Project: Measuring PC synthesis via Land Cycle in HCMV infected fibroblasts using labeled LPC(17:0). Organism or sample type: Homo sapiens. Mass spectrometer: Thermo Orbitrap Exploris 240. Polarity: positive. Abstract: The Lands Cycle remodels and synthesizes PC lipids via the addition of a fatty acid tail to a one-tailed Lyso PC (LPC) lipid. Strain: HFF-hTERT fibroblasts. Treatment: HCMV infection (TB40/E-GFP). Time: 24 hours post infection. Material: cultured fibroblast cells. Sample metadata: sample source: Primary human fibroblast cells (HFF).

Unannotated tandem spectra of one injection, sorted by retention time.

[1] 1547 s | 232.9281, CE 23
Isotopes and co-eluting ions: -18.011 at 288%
50.053|27
61.986|31
128.847|26
202.078|100
219.857|27
228.936|29

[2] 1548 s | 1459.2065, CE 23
202.078|100
657.340|22
657.754|23
872.195|24

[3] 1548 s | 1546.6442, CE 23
155.318|21
166.654|20
168.869|20
202.078|100
223.943|19
235.460|26
383.723|22
419.817|20
435.582|30

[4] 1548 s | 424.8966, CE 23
54.068|20
73.944|19
74.064|24
202.078|100
207.151|26
253.803|21

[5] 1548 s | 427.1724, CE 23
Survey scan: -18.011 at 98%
56.945|20
110.946|22
148.109|20
161.120|19
198.923|22
202.078|100
228.176|22
272.331|26
427.173|95

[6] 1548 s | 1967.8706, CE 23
157.680|27
202.078|100
436.415|26

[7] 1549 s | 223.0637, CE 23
52.021|12
94.975|12
99.989|12
176.875|12
202.078|65
202.089|13
223.064|100

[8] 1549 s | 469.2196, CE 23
125.030|20
196.208|20
202.077|100
219.916|22
372.383|20
469.220|67

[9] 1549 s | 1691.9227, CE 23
151.857|25
202.078|100
235.280|24
288.044|27
513.585|26
601.955|26
680.019|25
760.514|27
845.853|27
1674.428|28

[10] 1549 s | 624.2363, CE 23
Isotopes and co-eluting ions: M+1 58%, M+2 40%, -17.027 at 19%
191.227|33
202.078|100
210.231|34
257.228|29
366.819|31
408.232|32

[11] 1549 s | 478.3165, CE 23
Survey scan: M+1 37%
55.931|26
69.984|21
140.927|19
202.078|100
212.902|22
274.293|22
301.007|24
306.916|19
439.691|23
440.467|20

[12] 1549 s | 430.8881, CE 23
54.000|31
202.078|100
218.853|26
267.940|27
338.873|35
343.016|39
360.027|44
361.027|71
